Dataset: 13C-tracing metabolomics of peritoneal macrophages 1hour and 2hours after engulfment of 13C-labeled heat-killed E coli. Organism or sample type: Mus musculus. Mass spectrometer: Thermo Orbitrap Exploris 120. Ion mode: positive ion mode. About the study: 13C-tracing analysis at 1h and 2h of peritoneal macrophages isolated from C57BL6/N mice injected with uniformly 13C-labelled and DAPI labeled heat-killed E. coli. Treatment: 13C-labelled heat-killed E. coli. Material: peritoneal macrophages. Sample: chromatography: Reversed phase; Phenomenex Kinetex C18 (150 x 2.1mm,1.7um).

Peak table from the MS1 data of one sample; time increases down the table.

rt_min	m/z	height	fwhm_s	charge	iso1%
4.08	202.012	7.7e4	4	-	-
4.08	123.965	6.5e4	5	-	-
4.08	157.994	6.2e4	2	-	-
4.08	114.073	5.3e4	3	-	-
4.08	308.887	5.3e4	4	-	-
4.08	141.983	2.1e5	8	-	-
4.08	78.500	6.7e4	8	-	-
4.08	104.031	6.6e4	5	-	-
4.08	145.985	6.5e4	3	-	-
4.08	381.801	6.3e4	9	-	-
4.09	254.949	7.6e4	2	-	-
4.09	141.962	6.8e4	2	-	-
4.09	150.014	6.5e4	10	-	-
4.09	173.978	5.1e4	6	-	-
4.09	79.997	4.7e4	5	-	-
4.09	250.973	5.9e4	4	-	-
4.09	269.248	5.9e4	2	-	-
4.09	143.963	5.3e4	3	-	-
4.09	193.989	5.0e4	2	-	-
4.09	281.248	4.9e4	2	-	-
4.10	96.515	7.4e4	5	-	-
4.10	143.959	1.2e5	3	-	-
4.10	99.516	9.8e4	3	-	-
4.10	114.022	6.0e4	5	-	-
4.10	116.962	5.7e4	1	-	-
4.10	96.010	5.3e4	2	-	-
4.10	121.966	4.9e4	5	-	-
4.10	142.967	9.2e4	2	-	-
4.10	158.966	8.5e4	3	-	-
4.10	173.985	7.4e4	14	-	-
4.10	82.022	7.2e4	4	-	-
4.10	199.001	6.3e4	14	-	-
4.10	220.444	6.2e4	4	-	-
4.10	312.943	4.9e4	4	-	-
4.10	156.994	4.8e4	9	-	-
4.11	184.986	1.1e6	2	-	-
4.11	98.016	2.2e5	4	-	-
4.11	162.998	1.6e5	15	-	-
4.11	211.438	7.2e4	4	-	-
4.11	158.957	6.3e4	7	-	-
4.11	453.731	5.6e4	2	-	-
4.11	373.887	5.0e4	12	-	-
4.11	96.961	1.7e5	5	-	-
4.11	78.500	8.2e4	4	-	-
4.11	125.536	7.3e4	8	-	-
4.11	199.181	5.6e4	7	-	-
4.11	135.945	4.6e4	3	-	-
4.12	329.919	9.2e4	2	-	-
4.12	117.025	5.6e4	2	-	-
4.12	187.126	5.4e4	6	-	-
4.12	170.980	5.2e4	2	-	-
4.12	102.533	5.0e4	9	-	-
4.12	167.070	4.7e4	2	-	-
4.12	190.993	1.1e5	8	-	-
4.12	332.887	5.5e4	4	-	-
4.12	486.961	5.1e4	9	-	-
4.13	119.029	1.9e5	11	-	-
4.13	109.516	6.9e4	9	-	-
4.13	89.003	6.5e4	5	-	-
4.13	175.492	5.7e4	2	-	-
4.13	336.803	4.6e4	5	-	-
4.13	98.016	1.9e5	5	-	-
4.13	101.012	8.9e4	7	-	-
4.13	185.984	6.4e4	4	-	-
4.13	210.933	5.8e4	5	-	-
4.13	317.900	4.5e4	5	-	-
4.14	81.521	1.0e6	4	-	-
4.14	89.011	1.3e5	4	-	-
4.14	190.988	8.5e4	9	-	-
4.14	69.495	6.1e4	2	-	-
4.14	184.986	1.2e6	4	-	-
4.14	115.964	7.3e5	2	-	-
4.14	91.028	1.4e5	4	-	-
4.14	143.959	1.2e5	1	-	-
4.14	237.221	4.8e4	4	-	-
4.14	314.850	4.6e4	2	-	-
4.15	133.975	1.1e5	5	-	-
4.15	201.976	5.3e4	3	-	-
4.15	103.051	5.2e4	5	-	-
4.15	158.964	1.0e5	3	-	-
4.15	402.821	5.7e4	6	-	-
4.15	87.506	5.5e4	2	-	-
4.15	225.987	5.2e4	6	-	-
4.15	267.268	5.0e4	6	-	-
4.15	221.994	4.7e4	12	-	-
4.15	105.520	2.0e5	6	-	-
4.15	275.960	5.1e4	6	-	-
4.15	163.940	5.1e4	8	-	-
4.16	111.522	6.1e5	8	-	-
4.16	72.937	8.7e4	3	-	-
4.16	100.932	7.7e4	13	-	-
4.16	173.960	7.3e4	14	-	-
4.16	190.967	6.9e4	7	-	-
4.16	154.979	6.0e4	5	-	-
4.16	153.091	5.7e4	3	-	-
4.16	69.495	4.6e4	3	-	-
4.16	163.984	8.7e4	4	-	-
4.16	308.887	5.0e4	4	-	-
4.17	281.876	6.2e4	12	-	-
4.17	160.984	5.2e4	10	-	-
4.17	145.930	4.6e4	2	-	-
4.17	100.014	2.4e5	8	-	-
4.17	89.003	5.5e4	4	-	-
4.18	113.518	5.3e4	5	-	-
4.19	176.972	1.3e6	2	-	-
4.19	90.507	9.6e5	7	-	-
4.19	126.987	6.6e4	7	-	-
4.19	69.994	5.7e4	10	-	-
4.19	288.919	4.9e4	3	-	-
4.19	116.524	2.3e5	4	-	-
4.19	78.500	9.0e4	2	-	-
4.19	169.977	8.6e5	7	-	-
4.19	81.521	8.6e5	4	-	-
4.19	115.964	6.0e5	16	-	-
4.19	174.957	4.9e4	2	-	-
4.19	165.991	4.7e4	2	-	-
4.20	184.986	9.3e5	9	-	-
4.20	195.102	1.2e5	15	-	-
4.20	143.959	1.1e5	2	-	-
4.20	172.996	7.1e4	6	-	-
4.20	99.015	6.7e4	8	-	-
4.20	472.804	4.7e4	6	-	-
4.20	113.519	4.5e4	1	-	-
4.21	92.522	7.9e4	10	-	-
4.21	290.913	6.4e4	9	-	-
4.21	173.957	5.2e4	3	-	-
4.21	330.916	5.0e4	10	-	-
4.22	81.521	8.3e5	6	-	-
4.22	104.031	5.3e4	13	-	-
4.22	127.075	4.6e4	8	-	-
4.22	68.993	1.1e6	4	-	-
4.23	101.012	8.4e4	2	-	-
4.23	78.501	7.4e4	3	-	-
4.23	275.960	4.9e4	4	-	-
4.23	100.510	1.3e6	5	-	-
4.23	143.959	1.2e5	1	-	-
4.23	336.803	5.2e4	19	-	-
4.24	180.990	6.5e5	11	-	-
4.24	190.967	6.6e4	4	-	-
4.24	89.002	5.2e4	6	-	-
4.24	188.458	4.5e4	3	-	-
4.24	161.970	1.1e5	5	-	-
4.24	89.011	9.2e4	4	-	-
4.24	133.975	1.0e5	2	-	-
4.24	288.892	7.2e4	12	-	-
4.24	99.015	7.2e4	4	-	-
4.24	101.060	5.3e4	10	-	-
4.24	174.957	5.3e4	3	-	-
4.24	112.967	4.5e4	2	-	-
4.25	264.873	4.7e4	15	-	-
4.25	297.917	4.7e4	3	-	-
4.25	98.514	6.4e5	4	-	-
4.25	158.964	1.0e5	4	-	-
4.25	96.961	9.7e4	8	-	-
4.25	102.509	6.6e4	5	-	-
4.25	87.506	5.4e4	6	-	-
4.26	101.011	1.1e5	4	-	-
4.26	171.993	1.0e6	2	-	-
4.26	112.520	2.0e5	3	-	-
4.26	109.524	1.6e5	5	-	-
4.27	249.957	6.6e4	13	-	-
4.27	154.994	5.8e4	2	-	-
4.27	69.994	5.1e4	3	-	-
4.27	90.507	8.2e5	3	-	-
4.27	133.975	8.6e4	5	-	-
4.27	120.526	6.0e4	11	-	-
4.28	176.972	9.5e5	3	1	4
4.28	158.003	4.7e5	38	-	-
4.28	234.957	2.3e5	31	-	-
4.28	175.480	5.6e4	8	-	-
4.28	78.500	5.0e4	5	-	-
4.28	83.039	4.5e4	8	-	-
4.28	101.012	9.6e4	3	-	-
4.28	193.930	2.0e5	36	-	-
4.28	143.959	1.2e5	7	-	-
4.28	98.014	1.2e5	6	-	-
4.28	237.221	4.9e4	3	-	-
4.28	89.003	4.6e4	7	-	-
4.29	89.011	1.2e5	4	-	-
4.29	173.957	5.0e4	5	-	-
4.29	68.993	1.1e6	4	-	-
4.29	78.500	6.5e4	2	-	-
4.30	97.969	9.0e4	3	-	-
4.30	318.792	7.0e4	8	-	-
4.30	110.523	5.0e4	7	-	-
4.30	156.991	3.5e5	7	-	-
4.30	72.937	6.0e4	5	-	-
4.31	119.528	1.1e5	9	-	-
4.32	81.521	9.0e5	2	-	-
4.32	99.015	6.3e4	2	-	-
4.32	92.504	6.2e4	4	-	-
4.32	120.536	4.7e4	7	-	-
4.33	119.086	2.2e5	32	-	-
4.33	101.012	6.5e4	1	-	-
4.33	184.986	6.6e5	2	-	-
4.33	73.532	1.6e5	11	-	-
4.33	91.028	1.3e5	7	-	-
4.33	163.965	4.7e4	9	-	-
4.34	174.957	5.0e4	7	-	-
4.34	288.892	4.6e4	3	-	-
